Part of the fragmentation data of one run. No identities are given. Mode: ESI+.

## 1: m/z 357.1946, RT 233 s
105.0399;8 107.0551;9 109.0711;7 119.0569;9 131.0581;7 133.0732;13 155.0598;6 169.0795;6 185.1126;7 299.1849;8 327.1808;7 341.1999;7 355.1791;14 357.1930;100

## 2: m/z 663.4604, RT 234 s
291.1434;7 327.1819;32 328.1842;7 341.1982;31 342.2004;10 343.2138;84 344.2193;25 345.1892;5 345.2303;100 346.2339;20 357.1999;6 359.2098;16 360.2122;9 361.2273;6

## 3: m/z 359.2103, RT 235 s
105.0386;3 107.0541;3 119.0571;4 121.0717;2 131.0577;2 133.0741;3 135.0892;2 145.0768;3 147.0898;2 159.0926;3 175.0497;2 341.2004;4 357.1954;11 359.2104;100

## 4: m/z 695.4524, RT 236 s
341.1986;44 342.2038;14 343.2139;16 345.2309;10 357.1949;26 358.1979;8 359.2105;100 360.2127;24 361.2254;37 362.2296;6 375.2415;53 376.2451;15 693.4364;7

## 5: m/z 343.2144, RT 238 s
105.0390;14 107.0549;13 119.0570;12 121.0720;19 133.0751;12 145.0748;22 147.0924;14 157.0767;19 159.0937;14 161.1087;14 171.0927;17 185.1109;13 341.2002;38 343.2142;100

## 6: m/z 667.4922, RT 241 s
343.2144;41 344.2180;26 345.2303;100 346.2344;22

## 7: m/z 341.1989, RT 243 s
93.0367;2 105.0396;1 109.0704;1 119.0562;1 131.0570;1 133.0750;1 145.0749;2 155.0592;1 157.0773;1 159.0921;1 169.0773;1 171.0934;1 339.1771;1 341.1992;100

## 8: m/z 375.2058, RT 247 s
315.1813;100 316.1867;15 341.1969;5 359.2075;4 373.1878;5 375.2056;14

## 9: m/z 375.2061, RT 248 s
93.0370;7 105.0403;6 119.0563;5 121.0706;8 123.0522;5 133.0733;6 157.0791;6 315.1480;14 315.1813;100 316.1843;17 341.1959;9 359.2093;9 373.1937;14 375.2068;29

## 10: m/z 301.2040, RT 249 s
93.0365;55 105.0385;83 107.0538;60 119.0563;86 121.0723;69 131.0576;65 133.0742;65 143.0589;73 145.0753;100 147.0907;49 157.0771;75 159.0928;47 171.0933;62 173.1096;61

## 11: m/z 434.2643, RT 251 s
150.0641;12 218.1334;37 219.1370;7 286.2008;24 287.2042;6 350.2029;19 351.2072;5 370.2629;100 371.2667;26 419.2445;4 434.2640;62

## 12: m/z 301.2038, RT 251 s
93.0371;63 105.0392;62 107.0544;65 117.0399;50 119.0570;77 131.0578;82 133.0735;60 143.0601;84 145.0753;100 147.0907;47 157.0774;77 159.0931;57 169.0783;48 171.0935;61

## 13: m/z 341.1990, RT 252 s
105.0396;13 107.0555;11 119.0553;13 133.0738;15 135.0900;12 159.0925;14 167.0148;20 172.0798;15 181.0852;16 185.0264;15 285.1407;23 303.1522;36 339.1835;11 341.1998;100

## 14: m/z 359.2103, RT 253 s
105.0392;6 119.0572;4 145.0741;4 317.1948;5 341.2001;9 357.1943;100 359.2094;74

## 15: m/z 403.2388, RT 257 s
105.0393;4 107.0545;3 121.0737;4 133.0740;5 135.0904;4 147.0918;5 157.0769;4 159.0925;5 173.1095;5 227.1619;4 341.1993;3 343.2155;17 401.2214;6 403.2381;100

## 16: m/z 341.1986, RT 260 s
114.9770;3 122.9824;9 137.0018;3 140.9952;10 159.0105;7 177.0220;5 207.0495;3 241.0699;3 259.0867;4 275.1200;6 325.1729;34 326.1775;4 339.1833;7 341.1984;100

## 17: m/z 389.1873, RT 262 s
84.9258;9 105.0385;5 107.0555;5 119.0576;6 121.0737;6 133.0751;5 147.0910;7 161.1098;6 353.1687;35 354.1728;6 371.1808;16 387.2052;5 387.2471;5 389.1866;100

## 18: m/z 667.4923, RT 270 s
343.2145;35 344.2188;8 345.2304;100 346.2339;24

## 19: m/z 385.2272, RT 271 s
95.0525;3 105.0393;3 107.0540;4 119.0562;6 133.0746;6 135.0899;3 145.0750;5 147.0907;6 159.0927;4 325.2029;31 326.2090;5 327.2171;4 367.2146;8 385.2270;100

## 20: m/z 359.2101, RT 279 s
105.0396;6 143.0594;6 145.0747;7 159.0943;6 187.0147;8 217.1016;18 299.1498;30 301.1649;14 317.1950;8 341.2008;7 343.2145;16 357.1961;18 357.2294;18 359.2108;100

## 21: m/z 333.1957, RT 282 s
109.0705;4 137.0703;10 149.0712;12 165.0678;100 166.0708;10 175.0898;6 177.0688;11 189.0708;12 191.0862;8 203.0870;33 204.0914;5 205.1024;9 283.1556;7 301.1671;5

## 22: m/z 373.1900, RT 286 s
93.0356;4 95.0518;4 105.0390;4 107.0557;5 109.0693;4 121.0727;5 135.0898;4 143.0627;4 149.1088;4 287.1130;20 313.1392;4 315.1454;12 371.2072;17 373.1898;100

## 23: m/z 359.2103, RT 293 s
119.0570;10 133.0356;11 145.0753;11 179.0835;34 261.1304;9 297.1704;13 299.1492;100 300.1544;10 341.1992;9 343.2144;69 344.2183;8 357.1936;21 357.2269;11 359.2115;50

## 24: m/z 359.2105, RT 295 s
133.0731;9 159.0938;10 177.0655;9 179.0848;10 217.1017;13 243.1188;8 275.1486;15 299.1502;19 313.2010;10 341.1979;9 343.2138;100 344.2164;11 357.1958;25 359.2108;45

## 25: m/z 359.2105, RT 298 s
105.0381;7 107.0548;8 133.0734;10 159.0929;10 243.1232;9 299.1514;10 313.2033;9 325.2051;7 341.1981;10 341.2349;8 343.2155;100 357.1931;18 357.2313;58 359.2105;70

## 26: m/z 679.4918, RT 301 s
243.1191;21 325.2027;13 327.2187;13 341.1982;29 343.2140;100 344.2179;19 345.2303;43 346.2354;8 357.1926;10 359.2111;48 359.2465;99 360.2163;9 360.2489;23 361.2230;12

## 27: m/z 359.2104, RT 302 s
133.0754;4 149.0694;5 231.1192;8 243.1195;100 244.1215;9 315.1866;4 327.1829;28 343.2156;54 344.2140;10 357.1926;8 357.2293;5 359.2101;36

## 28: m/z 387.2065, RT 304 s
93.0366;4 107.0539;5 133.0738;6 135.0896;6 147.0912;4 325.2033;9 327.2172;6 367.2167;11 368.2213;5 371.1797;7 385.2270;100 387.2068;31

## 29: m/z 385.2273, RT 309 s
93.0387;5 105.0396;4 107.0533;4 119.0560;5 121.0728;7 131.0576;4 133.0745;6 135.0897;8 175.1259;5 183.0961;4 325.2032;24 327.2175;7 367.2161;12 385.2275;100

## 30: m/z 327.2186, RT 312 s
93.0364;26 105.0391;31 107.0549;38 110.0670;41 119.0565;27 121.0733;21 133.0731;24 135.0896;22 145.0750;38 147.0919;30 157.0770;29 159.0927;27 171.0939;30 327.2180;100

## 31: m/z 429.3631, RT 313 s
84.0465;61 116.0420;7 129.0744;100 130.0586;84 131.0623;8 147.0872;51 155.0564;11 367.2158;8 371.1815;7 375.3277;7 393.3394;9 411.3506;21 412.3495;7 429.3618;49

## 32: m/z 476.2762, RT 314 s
150.0629;6 218.1347;7 325.1727;8 343.1849;25 344.1866;5 352.2517;55 353.2558;15 361.1958;19 362.1993;6 401.2305;6 416.2523;100 417.2563;31 418.2534;11 476.2746;7

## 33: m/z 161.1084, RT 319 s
91.0211;81 103.0225;31 104.0310;15 105.0392;100 115.0248;43 117.0408;51 119.0566;66 128.0348;39 129.0421;92 130.0476;29 131.0577;54 133.0745;16 144.0675;31 159.0923;20

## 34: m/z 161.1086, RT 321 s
91.0215;70 93.0362;12 103.0223;19 105.0389;100 115.0244;35 117.0409;33 119.0561;79 128.0351;43 129.0419;84 130.0468;31 131.0569;42 133.0727;26 144.0671;32 159.0912;22

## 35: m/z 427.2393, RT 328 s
105.0385;9 133.0742;7 145.0757;10 147.0910;7 157.0771;8 159.0929;7 197.1121;7 211.1296;8 267.1957;8 307.1901;9 349.2048;14 367.2155;100 368.2191;25 427.2402;9

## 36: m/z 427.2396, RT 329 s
105.0386;8 119.0570;9 131.0583;8 133.0741;10 143.0591;8 145.0745;9 159.0929;12 173.1098;10 197.1123;9 211.1292;10 267.1965;8 349.2054;12 367.2158;100 368.2194;30

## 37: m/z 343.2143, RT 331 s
105.0399;18 121.0727;18 131.0584;13 133.0751;16 135.0888;13 145.0749;16 147.0909;14 157.0766;15 171.0954;17 185.1105;14 283.1888;14 302.2348;14 341.1990;46 343.2135;100

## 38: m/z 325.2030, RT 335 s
119.0561;29 133.0736;37 137.0338;47 143.0599;29 145.0755;49 159.0931;46 241.0978;48 243.0847;29 248.1065;40 249.0880;35 255.0962;33 267.1946;46 294.1150;45 325.2030;100

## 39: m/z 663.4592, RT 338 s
285.1678;8 325.2029;54 326.2088;47 327.2179;38 341.1984;29 343.2145;100 344.2169;24 345.2299;15 357.1946;9 359.1805;23 359.2464;19 377.1903;11 661.4432;11 663.4573;9

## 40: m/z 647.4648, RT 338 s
325.2029;20 326.2079;11 327.2183;100 328.2221;25 329.2331;9 341.1976;7 343.2151;15

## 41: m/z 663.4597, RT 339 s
188.0967;13 243.1197;7 325.2033;62 326.2102;78 327.2161;26 341.1985;25 343.2147;100 344.2176;23 345.2283;11 359.1808;17 359.2458;30 360.2494;8 377.1916;9 661.4445;8

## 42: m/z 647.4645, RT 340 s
325.2033;36 326.2086;17 327.2190;100 328.2229;23 329.2330;20 341.1975;6 343.2137;27 344.2177;5 345.2031;5 359.1828;5 363.2134;4 502.4938;5 520.5071;5 645.4494;4

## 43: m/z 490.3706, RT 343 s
104.0758;61 105.0795;5 132.0748;19 490.3701;100

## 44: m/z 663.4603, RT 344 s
297.1702;47 298.1736;9 311.1862;7 325.2030;22 326.2089;10 341.1980;9 343.2145;100 344.2178;23 345.2260;6 359.2460;4

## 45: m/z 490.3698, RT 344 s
104.0761;59 105.0788;4 123.0896;3 132.0748;18 147.0907;3 313.2634;6 341.1683;3 359.1837;5 377.1920;3 432.2484;7 490.3701;100

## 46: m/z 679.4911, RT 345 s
341.1695;14 342.1736;4 343.2136;7 357.1948;6 357.2308;7 358.2298;4 359.1821;16 359.2465;100 360.2502;25

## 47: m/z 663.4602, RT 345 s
297.1703;16 325.2024;38 326.2079;15 341.1975;9 343.2142;100 344.2176;21 345.2272;9 359.1805;5 359.2462;5

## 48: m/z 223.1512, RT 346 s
79.0193;31 81.0362;34 91.0208;35 93.0371;38 95.0539;58 105.0385;76 107.0530;28 119.0570;43 128.9945;20 140.9963;21 145.0759;24 147.0929;44 150.9817;30 165.1041;100

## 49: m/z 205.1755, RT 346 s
79.0189;20 81.0348;33 91.0212;23 93.0370;94 95.0525;10 105.0389;47 107.0546;32 109.0706;7 119.0572;13 121.0727;100 133.0749;8 135.0909;7 147.0923;9 149.1073;28

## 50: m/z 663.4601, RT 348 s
297.1706;20 325.2037;37 327.2180;18 341.1707;21 341.1988;39 342.2012;14 343.2149;100 344.2164;25 345.2306;27 359.1819;25 359.2458;50 360.2483;14 661.4462;21 663.4581;24

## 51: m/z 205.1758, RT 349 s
79.0188;15 81.0354;29 91.0211;34 93.0370;66 95.0163;6 95.0520;18 103.0247;6 105.0391;31 106.0460;7 107.0552;28 119.0562;17 121.0728;100 145.0763;6 149.1066;12

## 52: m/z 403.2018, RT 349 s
151.0506;8 231.0838;7 233.0603;12 251.1104;15 283.2484;32 329.1608;15 343.1811;8 347.1753;9 349.1917;10 359.1785;11 371.1742;100 372.1771;18 385.1992;9 403.2016;62

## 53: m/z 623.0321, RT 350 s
154.9860;13 252.9710;13 331.9443;8 351.9518;7 393.9621;18 413.9716;14 415.9658;8 455.9832;14 475.9890;19 477.9848;31 540.0027;86 541.0071;9 558.0151;28 623.0309;100

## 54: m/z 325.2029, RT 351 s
105.0388;35 107.0543;20 119.0565;33 121.0728;15 131.0574;11 133.0750;19 135.0901;13 145.0751;25 147.0902;11 157.0774;15 159.0936;22 173.1105;12 282.3026;22 325.2031;100

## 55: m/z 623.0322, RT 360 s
331.9438;8 351.9499;8 393.9622;18 413.9684;13 415.9660;13 455.9820;17 457.9792;8 475.9871;18 477.9867;38 540.0041;96 541.0034;9 558.0156;27 620.3997;8 623.0317;100

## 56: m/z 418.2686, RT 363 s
150.0639;7 171.0100;2 198.0343;2 218.1332;22 219.1403;5 286.2005;4 354.2669;45 355.2705;10 403.2445;4 418.2679;100

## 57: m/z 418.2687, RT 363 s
136.0475;3 150.0642;8 171.0107;2 212.0528;2 218.1335;21 219.1388;6 286.2018;3 354.2674;44 355.2717;12 403.2439;4 418.2684;100

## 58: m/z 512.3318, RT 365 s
71.0486;8 75.0079;23 85.0667;15 88.0058;43 98.9520;100 106.0191;40 154.9861;77 172.9983;54 185.9954;22 327.3157;46 328.3191;11 407.2842;12 425.2964;35 426.2996;11

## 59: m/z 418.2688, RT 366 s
105.0413;6 121.0733;9 150.0619;10 154.0426;7 183.0971;8 213.0654;7 218.1344;26 336.3156;8 343.1814;7 354.2672;43 355.2717;11 359.2462;8 403.2498;7 418.2693;100

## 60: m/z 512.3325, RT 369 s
85.0670;25 88.0060;34 98.9527;100 106.0200;26 109.0704;13 154.9862;66 172.9987;48 209.0598;10 306.3031;14 325.1479;11 327.2215;18 327.3128;22 425.2982;41 509.2761;13

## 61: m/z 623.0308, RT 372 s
331.9445;8 351.9509;7 393.9634;14 413.9716;10 415.9658;10 455.9822;13 475.9899;18 477.9868;32 540.0045;85 541.0065;10 558.0164;26 620.4001;7 621.4050;7 623.0319;100

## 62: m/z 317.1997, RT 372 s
95.0537;44 105.0380;55 107.0552;68 119.0569;100 121.0731;60 131.0569;49 133.0736;72 143.0591;45 145.0742;60 147.0917;46 157.0773;54 159.0925;64 171.0941;48 173.1108;54

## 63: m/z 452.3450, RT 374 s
108.9746;14 126.0037;41 136.9731;5 138.0040;5 164.0242;26 165.0077;9 182.0358;37 376.2908;9 387.2152;5 405.2246;11 432.3177;33 433.3210;9 434.3330;100 435.3380;24

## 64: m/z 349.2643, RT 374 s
107.0543;6 109.0346;14 123.0520;100 124.0555;9 135.0539;11 137.0694;8 147.0922;6 179.1211;66 180.1246;6 275.1871;6 293.1982;82 294.2018;13 331.2540;8 349.2643;72

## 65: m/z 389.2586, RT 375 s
95.0528;10 121.0748;11 219.0794;9 282.2614;15 327.2180;19 329.2317;9 331.1442;9 343.1835;10 371.1819;33 371.2468;100 372.2507;15 387.1746;9 387.2101;24 389.2563;14

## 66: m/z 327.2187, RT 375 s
93.0358;26 105.0386;27 107.0554;29 109.0704;19 119.0570;27 131.0584;20 133.0737;34 135.0889;18 145.0754;36 147.0925;17 159.0925;32 185.1093;17 325.2039;24 327.2185;100

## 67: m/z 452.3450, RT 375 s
107.9902;4 108.9739;5 126.0033;10 164.0231;8 165.0081;4 182.0362;12 376.2887;26 377.2932;6 432.3178;100 433.3205;26 434.3315;15

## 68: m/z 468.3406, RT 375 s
85.0674;5 98.9521;27 141.9997;6 154.9854;20 172.9977;13 294.3030;100 295.3053;21 312.3140;27 313.3152;5 327.3155;13 392.2846;8 425.2981;6 448.3136;7 466.3231;12

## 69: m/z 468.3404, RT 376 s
98.9522;5 154.9865;7 294.3030;100 295.3069;21 312.3151;24 313.3170;5 392.2846;5 448.3144;5 466.3253;9

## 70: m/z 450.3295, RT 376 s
108.9741;4 126.0033;9 164.0240;8 165.0087;4 182.0365;10 280.2859;5 358.2791;5 376.2898;27 377.2931;7 432.3181;100 433.3211;31 434.3307;10

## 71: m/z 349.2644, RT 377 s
95.0526;8 107.0554;11 109.0337;9 119.0559;7 123.0520;75 124.0565;8 133.0752;9 137.0686;7 147.0921;7 179.1213;100 180.1249;9 293.1986;60 294.2012;8 349.2641;77

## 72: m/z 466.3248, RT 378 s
154.9860;6 294.3029;100 295.3062;24 312.3145;24 313.3178;6 392.2848;6 448.3130;6 466.3255;9

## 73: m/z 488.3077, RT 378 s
120.9376;6 145.9720;5 176.9703;32 194.9814;6 427.2513;7 445.2630;100 446.2675;22 447.2755;8 461.2319;4 488.3065;7

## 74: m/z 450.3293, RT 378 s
108.9735;6 126.0035;6 164.0249;8 182.0356;13 280.2856;6 371.1838;4 376.2886;22 377.2928;6 432.3189;100 433.3218;34 434.3315;14

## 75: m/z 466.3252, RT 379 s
154.9854;6 294.3034;100 295.3063;23 312.3148;24 313.3181;7 392.2859;6 448.3137;4 463.2375;7 464.2312;18 466.3255;8

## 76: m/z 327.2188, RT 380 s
93.0376;37 105.0386;32 107.0544;44 119.0567;39 121.0729;26 131.0573;21 135.0905;25 145.0747;31 147.0937;26 157.0773;36 159.0928;36 173.1113;29 325.1982;38 327.2185;100

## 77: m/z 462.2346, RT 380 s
154.9851;2 177.0660;2 288.1813;4 294.3032;45 295.3079;2 312.3170;10 336.3170;9 337.3243;2 392.2854;3 398.2613;2 426.2561;8 427.2587;3 434.2378;2 462.2333;100

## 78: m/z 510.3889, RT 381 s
86.0625;11 104.0759;100 105.0792;5 124.9721;19 184.0517;79 185.0544;5 510.3885;59

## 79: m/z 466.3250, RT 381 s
154.9847;6 294.3030;100 295.3059;25 312.3142;29 313.3174;7 392.2841;5 448.3120;6 464.2329;10 466.3247;8

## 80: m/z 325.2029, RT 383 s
81.0343;6 105.0382;5 107.0535;7 119.0575;12 121.0736;6 131.0581;6 133.0731;14 135.0923;5 143.0581;5 145.0770;10 147.0885;7 173.1107;8 227.1605;5 325.2029;100

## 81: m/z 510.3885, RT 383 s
86.0626;11 98.9525;5 102.0600;11 104.0757;100 105.0801;7 124.9719;34 184.0519;85 185.0554;5 508.3732;5 510.3877;72

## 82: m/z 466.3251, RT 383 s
154.9855;6 233.0989;7 288.1808;4 294.3032;100 295.3065;29 296.3098;4 312.3127;28 313.3180;5 315.1494;5 391.2327;5 392.2845;8 448.3124;5 464.2314;19 466.3216;6

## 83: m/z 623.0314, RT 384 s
325.2035;8 331.9427;7 393.9633;19 413.9696;9 415.9650;10 455.9827;15 475.9909;16 477.9845;29 540.0046;79 541.0067;9 558.0151;30 620.4040;8 621.4109;7 623.0326;100

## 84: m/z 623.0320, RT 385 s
331.9449;9 351.9519;5 393.9628;20 413.9691;9 415.9647;10 455.9815;12 475.9905;18 477.9843;28 540.0046;73 541.0083;8 558.0135;25 620.3984;12 621.4088;8 623.0320;100

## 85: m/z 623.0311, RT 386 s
331.9439;10 351.9503;8 393.9652;20 413.9702;10 415.9660;13 455.9836;16 475.9890;16 477.9857;34 540.0037;89 541.0056;12 558.0137;23 620.3981;12 621.4084;7 623.0320;100

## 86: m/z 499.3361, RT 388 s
75.0080;5 98.9524;100 116.9642;9 149.0721;5 154.9850;19 172.9993;49 327.3128;8 361.1545;5 379.1770;5 496.3223;30 496.8271;19 497.3441;20 499.3410;11

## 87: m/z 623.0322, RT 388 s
323.1864;8 325.2025;10 327.2201;14 351.9501;7 393.9625;18 413.9685;9 415.9673;13 455.9826;16 475.9876;15 477.9865;32 540.0046;82 541.0076;10 558.0143;24 623.0312;100

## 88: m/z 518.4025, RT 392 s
104.0761;51 105.0787;5 132.0748;21 133.0773;2 252.1282;2 373.2530;2 385.2751;3 518.4022;100

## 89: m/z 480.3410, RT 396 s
98.0641;4 98.9522;4 308.3195;100 309.3237;30 326.3310;17 327.3352;5 480.3413;8

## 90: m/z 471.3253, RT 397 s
132.9475;6 183.9770;5 201.9762;3 203.9728;1 219.9566;2 255.9355;11 257.9329;3 339.2749;3 341.2345;1 395.2175;8 396.2228;2 413.2340;3 469.3138;2 471.3252;100

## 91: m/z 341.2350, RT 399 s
107.0546;3 119.0567;3 131.0569;3 133.0735;3 157.0752;2 159.0063;2 171.0948;1 309.2059;13 310.2091;3 325.1739;2 326.1733;1 327.1886;2 339.2248;2 341.2345;100

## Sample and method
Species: Sarcophyton glaucum
MS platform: maXis
Preparation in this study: Dried coral extracted with dichloromethane-methanol (1:1); reverse-phase C18 LC, ESI positive mode on a Bruker maXis QTOF.
Study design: Extracts of soft corals collected around an island in Indonesia were profiled by LC-MS/MS for molecular networking of diterpenoids such as cembranes. Samples are individual coral colonies plus reference samples, with no experimental intervention.
Method: C18 reverse phase, ESI positive, maXis
Extract: dichloromethane-methanol (1:1)
Setting: marine, 5-30 m depth
Material: soft coral, dried
Data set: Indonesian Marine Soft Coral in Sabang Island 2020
